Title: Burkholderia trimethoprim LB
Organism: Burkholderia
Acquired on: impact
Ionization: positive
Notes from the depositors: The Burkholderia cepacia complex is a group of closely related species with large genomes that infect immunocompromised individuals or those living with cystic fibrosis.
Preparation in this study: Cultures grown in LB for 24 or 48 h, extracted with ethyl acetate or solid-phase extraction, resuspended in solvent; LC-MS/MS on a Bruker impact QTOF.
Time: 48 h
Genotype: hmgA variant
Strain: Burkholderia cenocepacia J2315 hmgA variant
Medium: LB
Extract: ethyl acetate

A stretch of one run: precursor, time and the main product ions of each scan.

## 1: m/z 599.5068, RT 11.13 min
pk 73.052 5, pk 86.060 6, pk 142.122 8, pk 185.177 27, pk 252.268 30, pk 253.272 5, pk 255.243 16, pk 272.245 100, pk 298.274 38, pk 299.277 7

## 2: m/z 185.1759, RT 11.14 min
pk 72.080 7, pk 86.060 4, pk 100.075 33, pk 114.091 4, pk 114.128 3, pk 128.107 13, pk 129.109 2, pk 142.122 100, pk 143.126 10, pk 156.138 8

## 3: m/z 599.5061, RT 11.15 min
pk 73.052 5, pk 86.060 6, pk 142.122 8, pk 185.177 27, pk 252.268 16, pk 255.243 16, pk 272.245 100, pk 298.273 20, pk 299.277 4, pk 302.243 4

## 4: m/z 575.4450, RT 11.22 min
pk 73.052 12, pk 86.060 14, pk 142.123 12, pk 157.146 27, pk 185.177 28, pk 244.214 88, pk 245.217 12, pk 255.243 16, pk 272.246 100, pk 273.250 18

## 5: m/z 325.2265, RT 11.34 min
pk 95.034 36, pk 108.042 21, pk 122.057 21, pk 207.159 94, pk 208.163 16, pk 239.149 91, pk 251.173 100, pk 252.175 17, pk 294.228 45, pk 325.228 15

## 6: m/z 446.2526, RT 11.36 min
pk 127.111 10, pk 144.138 9, pk 200.123 7, pk 212.201 7, pk 218.133 8, pk 222.128 8, pk 244.123 20, pk 262.135 11, pk 316.182 7, pk 446.255 100

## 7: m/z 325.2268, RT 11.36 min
pk 95.034 35, pk 108.042 23, pk 122.057 25, pk 178.120 11, pk 207.159 97, pk 239.149 80, pk 251.173 100, pk 252.177 15, pk 294.228 38, pk 325.229 15

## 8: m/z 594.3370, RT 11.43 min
pk 212.201 11, pk 251.174 9, pk 296.194 19, pk 324.226 36, pk 330.196 13, pk 334.192 10, pk 348.205 10, pk 360.183 15, pk 446.255 100, pk 447.258 18

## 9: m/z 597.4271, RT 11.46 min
pk 95.034 25, pk 179.127 22, pk 207.159 20, pk 211.118 19, pk 223.142 30, pk 239.150 16, pk 251.173 38, pk 296.194 97, pk 324.225 100, pk 325.228 18

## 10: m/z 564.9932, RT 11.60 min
pk 199.024 26, pk 211.995 9, pk 227.020 22, pk 261.007 100, pk 262.010 13, pk 263.004 10, pk 285.008 9, pk 331.012 17, pk 455.965 10, pk 516.993 30

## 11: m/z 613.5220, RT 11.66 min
pk 142.122 4, pk 185.177 12, pk 240.232 4, pk 255.243 7, pk 266.284 77, pk 267.288 14, pk 272.246 38, pk 273.249 6, pk 312.290 100, pk 313.293 20

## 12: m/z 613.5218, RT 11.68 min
pk 95.086 4, pk 185.177 12, pk 240.232 3, pk 255.243 6, pk 266.284 78, pk 267.287 14, pk 272.246 37, pk 273.249 6, pk 312.290 100, pk 313.294 21

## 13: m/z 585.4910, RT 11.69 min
pk 86.060 3, pk 95.086 4, pk 157.146 12, pk 227.212 8, pk 244.214 33, pk 245.217 4, pk 266.284 83, pk 267.288 17, pk 312.290 100, pk 313.293 21

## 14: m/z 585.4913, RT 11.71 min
pk 95.086 4, pk 109.101 3, pk 157.146 12, pk 227.212 5, pk 244.215 33, pk 245.217 4, pk 266.284 81, pk 267.288 17, pk 312.290 100, pk 313.294 22

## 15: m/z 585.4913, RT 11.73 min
pk 86.060 4, pk 95.085 5, pk 157.146 12, pk 227.212 6, pk 244.214 29, pk 245.217 4, pk 266.284 94, pk 267.288 19, pk 312.290 100, pk 313.293 24

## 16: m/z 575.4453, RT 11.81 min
pk 86.060 18, pk 142.122 13, pk 157.146 33, pk 185.177 28, pk 227.211 16, pk 244.214 87, pk 245.219 16, pk 255.242 17, pk 272.246 100, pk 273.249 18

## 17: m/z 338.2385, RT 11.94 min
pk 86.096 100, pk 95.034 18, pk 108.042 19, pk 122.057 11, pk 207.159 51, pk 208.163 11, pk 239.149 45, pk 251.173 75, pk 308.244 19, pk 338.242 52

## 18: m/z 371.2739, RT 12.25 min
pk 72.080 5, pk 114.103 10, pk 310.313 8, pk 369.360 34, pk 371.278 100

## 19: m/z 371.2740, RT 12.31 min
pk 114.103 4, pk 369.361 20, pk 371.278 100

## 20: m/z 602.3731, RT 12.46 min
pk 95.033 11, pk 185.177 8, pk 207.159 10, pk 239.148 8, pk 251.173 22, pk 272.245 25, pk 301.140 100, pk 302.144 19, pk 324.225 38, pk 325.227 8

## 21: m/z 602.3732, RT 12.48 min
pk 95.034 6, pk 185.177 6, pk 207.159 9, pk 239.149 6, pk 251.172 15, pk 272.245 18, pk 301.140 100, pk 302.144 16, pk 324.225 36, pk 325.226 10

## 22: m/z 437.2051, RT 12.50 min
pk 186.007 14, pk 195.012 22, pk 204.980 18, pk 261.043 37, pk 279.054 29, pk 279.106 22, pk 297.065 27, pk 298.132 32, pk 307.137 70, pk 437.207 100

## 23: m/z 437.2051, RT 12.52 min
pk 195.012 25, pk 204.980 21, pk 222.992 19, pk 261.043 40, pk 279.053 33, pk 279.106 24, pk 297.064 30, pk 298.132 37, pk 307.137 69, pk 437.208 100

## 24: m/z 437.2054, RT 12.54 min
pk 195.012 28, pk 204.980 23, pk 235.063 17, pk 261.043 42, pk 279.054 31, pk 279.106 25, pk 297.064 27, pk 298.131 36, pk 307.137 78, pk 437.207 100

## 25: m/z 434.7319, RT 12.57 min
pk 149.023 28, pk 195.012 28, pk 222.990 19, pk 235.063 20, pk 261.043 40, pk 279.054 27, pk 279.106 25, pk 297.065 32, pk 298.133 35, pk 307.137 100

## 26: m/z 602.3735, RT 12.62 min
pk 95.034 7, pk 185.178 5, pk 207.159 9, pk 239.149 6, pk 251.173 19, pk 272.245 20, pk 301.140 100, pk 302.144 17, pk 324.225 44, pk 325.227 12

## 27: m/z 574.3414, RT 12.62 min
pk 149.022 34, pk 205.085 11, pk 223.141 12, pk 244.214 13, pk 272.246 14, pk 279.158 13, pk 296.193 38, pk 301.140 100, pk 302.144 18, pk 437.206 16

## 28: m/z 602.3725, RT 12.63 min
pk 95.034 7, pk 185.176 5, pk 207.158 10, pk 239.148 7, pk 251.172 18, pk 272.245 18, pk 301.140 100, pk 302.143 16, pk 324.224 42, pk 325.224 11

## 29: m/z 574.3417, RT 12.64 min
pk 149.023 29, pk 179.127 12, pk 211.117 8, pk 223.141 17, pk 244.213 18, pk 272.245 16, pk 279.158 9, pk 296.193 39, pk 301.140 100, pk 302.144 18

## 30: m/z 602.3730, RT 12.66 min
pk 95.033 8, pk 185.176 6, pk 207.158 10, pk 239.148 7, pk 251.172 17, pk 272.245 21, pk 301.140 100, pk 302.143 17, pk 324.225 43, pk 325.226 9

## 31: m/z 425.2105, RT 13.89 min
pk 177.138 4, pk 425.214 100

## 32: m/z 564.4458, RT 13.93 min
pk 212.200 8, pk 283.195 9, pk 295.222 19, pk 311.189 13, pk 329.199 13, pk 397.812 6, pk 428.332 100, pk 428.833 42, pk 429.333 14

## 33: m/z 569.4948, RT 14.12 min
pk 73.052 7, pk 86.059 11, pk 142.123 10, pk 185.177 29, pk 255.243 17, pk 272.245 100, pk 273.248 16, pk 296.194 10, pk 301.139 11, pk 302.243 4

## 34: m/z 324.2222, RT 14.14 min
pk 95.033 37, pk 108.041 31, pk 122.058 21, pk 186.221 93, pk 207.159 89, pk 239.149 90, pk 251.172 100, pk 252.175 17, pk 294.228 41, pk 324.226 62

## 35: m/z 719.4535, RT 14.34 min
pk 212.200 19, pk 316.181 52, pk 317.183 8, pk 330.196 7, pk 334.192 16, pk 360.182 12, pk 446.255 100, pk 447.258 19, pk 571.374 46, pk 572.379 14

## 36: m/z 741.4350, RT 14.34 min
pk 212.201 6, pk 283.121 6, pk 338.162 36, pk 339.165 5, pk 356.174 68, pk 357.177 10, pk 395.185 5, pk 486.248 5, pk 668.394 4, pk 741.441 100

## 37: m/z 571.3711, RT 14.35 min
pk 127.111 15, pk 212.200 30, pk 222.127 13, pk 254.171 10, pk 272.180 12, pk 290.191 9, pk 296.194 10, pk 316.181 45, pk 334.193 13, pk 571.376 100

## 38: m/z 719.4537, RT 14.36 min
pk 212.200 17, pk 316.181 52, pk 317.184 8, pk 330.195 8, pk 334.191 16, pk 360.182 13, pk 446.255 100, pk 447.258 21, pk 571.375 48, pk 572.378 14

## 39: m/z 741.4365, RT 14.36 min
pk 212.201 8, pk 283.120 6, pk 338.163 41, pk 339.165 5, pk 356.174 66, pk 357.177 10, pk 395.185 6, pk 486.248 6, pk 668.389 5, pk 741.441 100

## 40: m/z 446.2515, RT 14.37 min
pk 127.111 11, pk 144.138 9, pk 186.108 7, pk 204.117 6, pk 222.127 6, pk 230.108 6, pk 244.124 20, pk 248.118 9, pk 262.134 10, pk 446.255 100

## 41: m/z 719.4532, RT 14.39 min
pk 212.200 17, pk 316.181 55, pk 317.184 7, pk 330.196 8, pk 334.191 14, pk 360.182 14, pk 446.255 100, pk 447.258 21, pk 571.375 45, pk 572.378 13

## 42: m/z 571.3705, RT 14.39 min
pk 127.111 16, pk 144.138 10, pk 186.106 10, pk 212.200 35, pk 222.128 11, pk 254.169 13, pk 272.181 13, pk 316.180 55, pk 334.192 14, pk 571.375 100

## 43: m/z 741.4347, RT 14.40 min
pk 212.200 9, pk 283.120 6, pk 338.162 47, pk 339.165 8, pk 356.173 72, pk 357.176 12, pk 395.184 6, pk 486.248 6, pk 668.389 5, pk 741.440 100

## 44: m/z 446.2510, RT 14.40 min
pk 127.112 10, pk 144.139 10, pk 200.123 6, pk 218.133 6, pk 222.128 7, pk 230.108 5, pk 244.123 21, pk 248.118 12, pk 262.135 9, pk 446.254 100

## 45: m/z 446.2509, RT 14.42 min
pk 127.112 14, pk 144.137 15, pk 218.133 7, pk 222.128 7, pk 236.144 7, pk 244.123 22, pk 248.118 11, pk 262.134 12, pk 316.180 6, pk 446.254 100

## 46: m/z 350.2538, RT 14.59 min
pk 98.983 23, pk 112.027 15, pk 131.001 41, pk 149.011 10, pk 231.142 17, pk 295.193 21, pk 296.198 6, pk 313.204 17, pk 331.216 15, pk 350.257 100

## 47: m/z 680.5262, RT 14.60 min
pk 231.142 14, pk 350.257 68, pk 350.759 28, pk 351.260 9, pk 353.265 100, pk 354.269 19, pk 387.242 3, pk 515.395 35, pk 515.896 23, pk 516.399 9

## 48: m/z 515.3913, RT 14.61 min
pk 112.027 25, pk 131.001 14, pk 223.048 23, pk 231.142 38, pk 295.193 16, pk 313.205 13, pk 350.256 100, pk 350.758 41, pk 387.240 17, pk 515.395 45

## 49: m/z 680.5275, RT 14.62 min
pk 231.142 12, pk 350.257 69, pk 350.758 28, pk 351.260 8, pk 353.265 100, pk 354.268 18, pk 387.240 2, pk 515.394 33, pk 515.896 20, pk 516.397 7

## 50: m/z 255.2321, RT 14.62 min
pk 81.069 40, pk 84.080 100, pk 88.076 37, pk 95.085 46, pk 101.107 78, pk 102.091 49, pk 109.100 39, pk 121.101 43, pk 201.164 45, pk 237.226 54

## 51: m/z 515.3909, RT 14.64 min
pk 112.028 29, pk 131.001 13, pk 223.048 19, pk 231.143 35, pk 295.195 14, pk 313.205 11, pk 350.257 100, pk 350.759 35, pk 387.241 15, pk 515.395 35

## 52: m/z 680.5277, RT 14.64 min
pk 231.142 13, pk 350.257 73, pk 350.759 31, pk 351.261 8, pk 353.265 100, pk 354.269 18, pk 387.241 3, pk 515.395 33, pk 515.896 21, pk 516.398 8

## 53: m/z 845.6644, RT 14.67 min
pk 350.258 100, pk 350.759 41, pk 351.261 11, pk 351.761 2, pk 352.255 2, pk 359.265 3, pk 515.396 37, pk 515.897 25, pk 516.399 8, pk 680.535 2

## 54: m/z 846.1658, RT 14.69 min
pk 350.257 100, pk 350.759 40, pk 351.260 10, pk 352.255 2, pk 359.263 3, pk 515.395 40, pk 515.897 25, pk 516.398 8, pk 516.898 2, pk 680.532 2

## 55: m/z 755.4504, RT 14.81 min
pk 212.199 5, pk 283.118 7, pk 338.161 30, pk 339.165 4, pk 352.178 7, pk 356.173 57, pk 357.177 8, pk 370.189 12, pk 500.263 4, pk 755.454 100

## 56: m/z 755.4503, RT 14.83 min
pk 283.120 7, pk 338.162 28, pk 339.167 4, pk 352.177 6, pk 356.173 54, pk 357.174 7, pk 370.187 16, pk 569.322 5, pk 682.405 4, pk 755.454 100

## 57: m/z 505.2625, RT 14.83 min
pk 81.069 3, pk 123.116 7, pk 124.111 22, pk 136.052 100, pk 137.054 7, pk 138.049 21, pk 209.128 5, pk 505.266 41

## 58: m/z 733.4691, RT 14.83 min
pk 212.200 19, pk 316.180 51, pk 330.196 21, pk 334.191 18, pk 360.182 21, pk 446.255 31, pk 460.269 100, pk 461.272 22, pk 571.373 36, pk 585.390 33

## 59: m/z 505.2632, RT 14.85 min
pk 123.116 8, pk 124.111 27, pk 125.116 3, pk 136.052 100, pk 137.054 4, pk 138.048 16, pk 162.069 5, pk 218.131 4, pk 505.265 43

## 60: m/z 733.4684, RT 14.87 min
pk 212.200 21, pk 316.180 49, pk 330.196 30, pk 334.190 22, pk 348.206 17, pk 446.253 39, pk 460.268 100, pk 461.274 21, pk 571.374 23, pk 585.389 47

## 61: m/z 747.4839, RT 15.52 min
pk 240.232 20, pk 316.181 62, pk 344.212 54, pk 362.222 18, pk 446.255 100, pk 447.258 20, pk 474.286 88, pk 475.289 19, pk 599.405 84, pk 600.409 25

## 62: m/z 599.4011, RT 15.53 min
pk 155.142 13, pk 212.201 16, pk 240.231 18, pk 254.169 7, pk 316.180 30, pk 344.212 23, pk 362.222 9, pk 540.330 11, pk 570.330 10, pk 599.406 100

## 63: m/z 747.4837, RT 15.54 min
pk 240.232 18, pk 316.181 64, pk 344.212 53, pk 362.223 15, pk 446.255 100, pk 447.258 21, pk 474.286 91, pk 475.290 20, pk 599.406 77, pk 600.409 25

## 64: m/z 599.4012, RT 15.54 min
pk 155.142 8, pk 212.201 17, pk 240.232 18, pk 316.181 33, pk 334.191 10, pk 344.212 22, pk 362.223 10, pk 540.332 10, pk 570.330 9, pk 599.406 100

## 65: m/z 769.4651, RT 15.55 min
pk 338.162 22, pk 339.166 4, pk 356.173 36, pk 357.176 5, pk 366.194 18, pk 384.205 28, pk 385.207 4, pk 486.246 4, pk 696.421 5, pk 769.472 100

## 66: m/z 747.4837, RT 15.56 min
pk 240.232 19, pk 316.181 63, pk 344.212 56, pk 360.182 14, pk 446.255 100, pk 447.258 20, pk 474.286 89, pk 475.289 20, pk 599.406 73, pk 600.409 24

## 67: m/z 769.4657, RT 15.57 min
pk 338.163 28, pk 339.166 4, pk 356.174 39, pk 357.176 6, pk 366.194 22, pk 384.205 33, pk 385.209 5, pk 486.247 4, pk 696.420 6, pk 769.473 100

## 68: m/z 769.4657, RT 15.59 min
pk 338.162 43, pk 339.166 6, pk 356.173 49, pk 357.176 7, pk 366.194 39, pk 367.197 6, pk 384.204 45, pk 385.208 8, pk 696.420 7, pk 769.472 100

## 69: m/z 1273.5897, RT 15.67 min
pk 393.085 1, pk 525.178 3, pk 581.240 42, pk 582.243 12, pk 583.247 2, pk 637.302 100, pk 638.306 36, pk 639.309 7, pk 1273.597 50

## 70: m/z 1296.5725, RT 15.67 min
pk 659.285 100, pk 660.287 34, pk 974.930 15, pk 977.432 21, pk 977.932 19, pk 1293.071 35, pk 1293.576 30, pk 1294.078 24, pk 1294.572 21, pk 1296.582 48

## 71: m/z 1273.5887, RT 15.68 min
pk 581.241 14, pk 582.245 4, pk 637.304 100, pk 638.307 35, pk 639.310 7, pk 1273.598 35

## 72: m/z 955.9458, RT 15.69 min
pk 393.086 1, pk 525.180 3, pk 581.241 31, pk 582.246 9, pk 583.248 2, pk 637.304 100, pk 638.307 37, pk 639.310 7, pk 640.313 1

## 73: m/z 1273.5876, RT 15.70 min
pk 581.242 14, pk 582.246 4, pk 637.305 100, pk 637.636 1, pk 638.308 34, pk 639.311 7, pk 1273.601 32

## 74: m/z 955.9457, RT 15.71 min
pk 525.179 3, pk 581.242 30, pk 582.245 9, pk 583.249 2, pk 637.305 100, pk 638.308 36, pk 639.312 7, pk 640.313 1

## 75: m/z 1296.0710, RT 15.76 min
pk 659.288 100, pk 660.292 37, pk 661.294 8, pk 977.437 21, pk 977.938 22, pk 978.440 14, pk 1293.081 12, pk 1293.584 15, pk 1294.084 9, pk 1296.087 39

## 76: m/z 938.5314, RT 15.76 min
pk 142.122 6, pk 185.177 37, pk 186.180 5, pk 255.243 17, pk 272.246 100, pk 273.249 17, pk 302.244 18, pk 581.244 5, pk 637.306 6, pk 938.539 4

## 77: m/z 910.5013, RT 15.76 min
pk 157.146 39, pk 158.149 4, pk 189.136 5, pk 201.160 4, pk 227.212 17, pk 244.214 100, pk 245.218 13, pk 274.213 17, pk 581.244 4, pk 637.306 6

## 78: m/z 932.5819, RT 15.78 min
pk 296.295 17, pk 393.087 11, pk 525.181 17, pk 526.185 4, pk 581.244 77, pk 582.247 22, pk 637.306 100, pk 638.309 33, pk 639.313 6, pk 932.592 25

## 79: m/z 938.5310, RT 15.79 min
pk 73.052 4, pk 142.122 7, pk 185.177 41, pk 186.181 5, pk 255.243 19, pk 272.246 100, pk 273.250 17, pk 302.244 17, pk 581.246 4, pk 637.307 5

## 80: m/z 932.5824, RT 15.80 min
pk 296.295 18, pk 393.086 11, pk 525.181 15, pk 526.183 4, pk 581.243 74, pk 582.246 22, pk 637.305 100, pk 638.309 33, pk 639.311 6, pk 932.593 25

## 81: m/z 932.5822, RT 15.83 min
pk 296.294 17, pk 393.086 12, pk 525.180 17, pk 526.184 4, pk 581.242 76, pk 582.246 21, pk 637.304 100, pk 638.308 34, pk 639.310 6, pk 932.590 27

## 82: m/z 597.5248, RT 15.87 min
pk 73.052 6, pk 86.059 9, pk 100.075 5, pk 142.122 10, pk 185.176 31, pk 255.243 18, pk 272.245 100, pk 273.247 16, pk 340.189 5, pk 570.331 4

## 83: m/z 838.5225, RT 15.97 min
pk 283.122 8, pk 326.176 7, pk 328.143 12, pk 356.173 19, pk 425.233 8, pk 583.337 8, pk 652.395 10, pk 680.428 5, pk 765.479 6, pk 838.531 100

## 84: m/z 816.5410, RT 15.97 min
pk 212.201 25, pk 288.150 54, pk 306.161 14, pk 316.182 94, pk 317.185 12, pk 334.192 35, pk 543.345 100, pk 544.348 29, pk 571.376 47, pk 572.381 16

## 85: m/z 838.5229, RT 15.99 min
pk 283.122 7, pk 326.177 7, pk 328.143 12, pk 356.174 20, pk 425.231 8, pk 443.243 6, pk 583.339 7, pk 652.396 12, pk 765.482 5, pk 838.532 100

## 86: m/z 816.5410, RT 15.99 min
pk 212.201 25, pk 288.150 59, pk 306.161 14, pk 316.181 98, pk 317.184 16, pk 334.192 33, pk 543.344 100, pk 544.348 27, pk 571.376 47, pk 572.379 12

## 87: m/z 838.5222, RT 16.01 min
pk 212.201 6, pk 283.121 8, pk 326.176 9, pk 328.143 12, pk 356.174 21, pk 425.232 6, pk 443.243 6, pk 583.337 8, pk 652.396 12, pk 838.531 100

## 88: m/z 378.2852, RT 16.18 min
pk 112.027 18, pk 131.001 35, pk 149.012 10, pk 223.048 9, pk 245.160 8, pk 323.224 19, pk 341.237 19, pk 341.309 9, pk 359.248 11, pk 378.288 100

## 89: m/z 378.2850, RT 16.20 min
pk 112.027 17, pk 131.001 29, pk 149.012 7, pk 223.049 10, pk 267.268 9, pk 323.225 17, pk 341.235 14, pk 341.306 10, pk 359.247 11, pk 378.288 100

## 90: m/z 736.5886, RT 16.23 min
pk 245.158 4, pk 378.288 37, pk 378.790 18, pk 379.292 4, pk 381.297 100, pk 382.300 18, pk 383.305 2, pk 557.442 21, pk 557.943 14, pk 558.445 6

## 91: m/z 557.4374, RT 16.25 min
pk 112.027 31, pk 131.001 15, pk 223.049 24, pk 245.158 78, pk 323.225 17, pk 341.236 18, pk 378.287 100, pk 378.790 45, pk 415.272 19, pk 557.441 90

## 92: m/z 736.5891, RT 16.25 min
pk 245.158 5, pk 378.288 40, pk 378.789 18, pk 379.291 5, pk 381.296 100, pk 382.300 18, pk 383.303 2, pk 557.441 22, pk 557.943 15, pk 558.444 5

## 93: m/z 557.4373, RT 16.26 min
pk 112.027 36, pk 223.048 24, pk 245.157 66, pk 323.225 16, pk 341.235 13, pk 378.288 100, pk 378.789 37, pk 379.291 10, pk 415.273 18, pk 557.441 74

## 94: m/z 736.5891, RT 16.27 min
pk 245.158 5, pk 378.288 36, pk 378.790 17, pk 379.290 5, pk 381.297 100, pk 382.300 17, pk 557.442 19, pk 557.943 14, pk 558.445 6, pk 558.947 2

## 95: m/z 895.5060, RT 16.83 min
pk 234.182 8, pk 250.177 10, pk 265.188 9, pk 336.110 15, pk 337.116 16, pk 338.124 9, pk 368.123 7, pk 623.318 7, pk 893.519 10, pk 895.514 100

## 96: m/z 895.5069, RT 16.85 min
pk 178.120 7, pk 234.182 7, pk 238.049 7, pk 250.176 9, pk 265.188 9, pk 336.110 12, pk 337.118 17, pk 338.125 10, pk 893.511 9, pk 895.514 100

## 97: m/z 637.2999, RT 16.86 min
pk 147.116 23, pk 163.014 3, pk 260.992 10, pk 307.107 4, pk 337.023 33, pk 338.027 4, pk 393.086 46, pk 394.089 6, pk 449.145 3, pk 637.303 100

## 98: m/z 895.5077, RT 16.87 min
pk 234.182 10, pk 250.176 8, pk 265.188 10, pk 336.110 14, pk 337.118 14, pk 338.125 11, pk 368.123 7, pk 369.132 7, pk 893.518 9, pk 895.515 100

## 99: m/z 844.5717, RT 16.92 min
pk 212.200 16, pk 272.180 3, pk 316.181 100, pk 317.184 14, pk 334.191 20, pk 385.239 6, pk 403.249 6, pk 571.376 94, pk 572.378 28, pk 573.382 4

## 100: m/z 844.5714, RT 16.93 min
pk 212.200 16, pk 272.179 3, pk 316.181 97, pk 317.184 13, pk 334.191 17, pk 385.239 8, pk 403.249 6, pk 571.376 100, pk 572.379 28, pk 573.381 4
